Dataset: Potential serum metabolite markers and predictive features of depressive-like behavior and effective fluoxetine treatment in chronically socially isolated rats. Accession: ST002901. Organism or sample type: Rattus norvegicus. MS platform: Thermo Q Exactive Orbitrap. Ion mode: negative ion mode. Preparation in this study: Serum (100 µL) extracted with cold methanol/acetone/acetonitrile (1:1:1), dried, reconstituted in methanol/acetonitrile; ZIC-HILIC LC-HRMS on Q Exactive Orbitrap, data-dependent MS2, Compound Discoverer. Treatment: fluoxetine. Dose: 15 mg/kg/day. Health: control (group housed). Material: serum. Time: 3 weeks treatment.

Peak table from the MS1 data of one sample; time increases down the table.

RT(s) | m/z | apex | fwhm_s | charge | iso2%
433 | 277.1556 | 1.5e5 | 13 | 1 | -
433 | 873.5140 | 1.2e5 | 13 | 1 | -
433 | 361.0647 | 8.7e4 | 10 | - | -
433 | 807.5034 | 8.7e4 | 13 | 1 | -
433 | 233.0127 | 8.2e4 | 10 | - | -
433 | 195.0516 | 6.6e4 | 30 | - | -
433 | 809.5181 | 3.9e4 | 23 | - | -
433 | 212.0417 | 2.5e4 | 23 | - | -
433 | 770.5688 | 2.0e4 | 13 | - | -
433 | 350.1277 | 2.0e4 | 20 | - | -
433 | 89.0064 | 1.1e4 | 23 | - | -
437 | 258.0079 | 2.5e5 | 13 | - | -
437 | 249.0075 | 1.9e5 | 13 | - | -
437 | 322.0966 | 6.8e4 | 30 | - | -
437 | 169.0186 | 6.6e4 | 13 | - | -
437 | 364.1072 | 3.5e4 | 30 | - | -
437 | 877.5448 | 2.2e4 | 17 | - | -
437 | 152.9873 | 1.3e4 | 23 | - | -
437 | 270.0467 | 1.2e4 | 30 | - | -
437 | 690.5087 | 1.0e4 | 13 | - | -
440 | 94.9816 | 2.9e5 | 13 | - | -
440 | 243.1714 | 2.7e5 | 10 | - | -
440 | 248.0801 | 2.6e5 | 13 | 2 | -
440 | 338.0882 | 1.7e5 | 13 | - | -
440 | 497.1673 | 1.7e5 | 13 | 1 | -
440 | 252.0549 | 1.6e5 | 13 | - | -
440 | 377.0700 | 8.8e4 | 13 | - | -
440 | 373.0920 | 8.2e4 | 13 | - | -
440 | 316.1099 | 7.7e4 | 17 | - | -
440 | 190.0552 | 5.8e4 | 13 | - | -
440 | 239.0234 | 5.5e4 | 10 | - | -
440 | 324.1121 | 4.7e4 | 23 | - | -
440 | 228.0104 | 3.9e4 | 13 | - | -
440 | 255.0879 | 3.9e4 | 17 | - | -
440 | 311.0772 | 2.9e4 | 10 | - | -
440 | 283.0783 | 2.6e4 | 23 | - | -
440 | 769.5581 | 2.5e4 | 13 | - | -
440 | 248.9218 | 2.2e4 | 20 | - | -
440 | 346.0731 | 1.8e4 | 13 | - | -
440 | 110.0624 | 1.7e4 | 20 | - | -
440 | 132.0678 | 1.7e4 | 27 | - | -
440 | 249.0781 | 1.7e4 | 30 | - | -
440 | 187.0983 | 1.5e4 | 163 | - | -
440 | 144.9605 | 1.3e4 | 27 | - | -
440 | 321.1468 | 1.1e4 | 13 | - | -
443 | 103.0411 | 5.7e5 | 110 | - | -
443 | 118.9054 | 2.1e5 | 23 | - | -
443 | 134.8664 | 1.8e5 | 63 | - | -
443 | 215.0334 | 1.4e5 | 26 | - | -
443 | 187.0427 | 1.3e5 | 33 | - | -
443 | 155.8753 | 1.2e5 | 16 | - | -
443 | 242.0521 | 1.0e5 | 30 | 1 | -
443 | 89.0021 | 8.4e4 | 17 | - | -
443 | 269.0877 | 4.2e4 | 27 | - | -
443 | 157.0264 | 3.8e4 | 23 | - | -
443 | 135.0310 | 3.7e4 | 36 | - | -
443 | 241.0726 | 3.6e4 | 13 | - | -
443 | 202.0728 | 2.5e4 | 30 | - | -
443 | 226.0655 | 1.7e4 | 30 | - | -
443 | 285.0825 | 1.6e4 | 17 | - | -
443 | 164.8918 | 1.6e4 | 27 | - | -
443 | 82.0303 | 1.5e4 | 50 | - | -
443 | 256.0597 | 1.5e4 | 23 | - | -
443 | 118.0172 | 1.1e4 | 47 | - | -
447 | 197.8086 | 1.9e5 | 13 | - | -
447 | 195.8114 | 1.6e5 | 13 | - | -
447 | 222.0810 | 1.3e5 | 13 | - | -
447 | 477.1217 | 1.3e5 | 13 | 1 | -
447 | 199.8056 | 8.8e4 | 13 | - | -
447 | 164.0398 | 7.5e4 | 13 | - | -
447 | 136.8643 | 7.1e4 | 60 | - | -
447 | 168.9821 | 5.8e4 | 20 | - | -
447 | 187.8617 | 5.8e4 | 16 | - | -
447 | 157.8731 | 4.9e4 | 30 | - | -
447 | 164.8370 | 4.1e4 | 13 | - | -
447 | 217.0302 | 3.8e4 | 20 | - | -
447 | 189.8588 | 3.1e4 | 16 | - | -
447 | 199.9973 | 2.8e4 | 13 | - | -
447 | 201.8028 | 1.9e4 | 13 | - | -
447 | 141.8691 | 1.9e4 | 13 | - | -
447 | 96.9611 | 1.6e4 | 26 | - | -
447 | 165.9069 | 1.5e4 | 30 | - | -
447 | 189.9324 | 1.5e4 | 30 | - | -
447 | 99.0461 | 1.2e4 | 20 | - | -
450 | 810.5297 | 4.5e5 | 13 | 1 | -
450 | 412.9641 | 2.3e5 | 16 | - | -
450 | 206.9769 | 2.1e5 | 13 | - | -
450 | 522.3198 | 9.6e4 | 13 | - | -
450 | 252.0430 | 9.6e4 | 13 | - | -
450 | 615.2196 | 7.9e4 | 10 | - | -
450 | 333.0074 | 7.8e4 | 13 | - | -
450 | 188.0935 | 4.3e4 | 20 | - | -
450 | 79.9572 | 4.0e4 | 16 | - | -
450 | 808.5131 | 3.5e4 | 13 | - | -
450 | 127.0889 | 3.3e4 | 16 | - | -
450 | 185.1190 | 1.5e4 | 110 | - | -
450 | 802.5593 | 1.2e4 | 16 | - | -
453 | 429.0826 | 3.6e5 | 13 | - | -
453 | 206.7896 | 1.8e5 | 10 | - | -
453 | 241.7582 | 1.6e5 | 10 | - | -
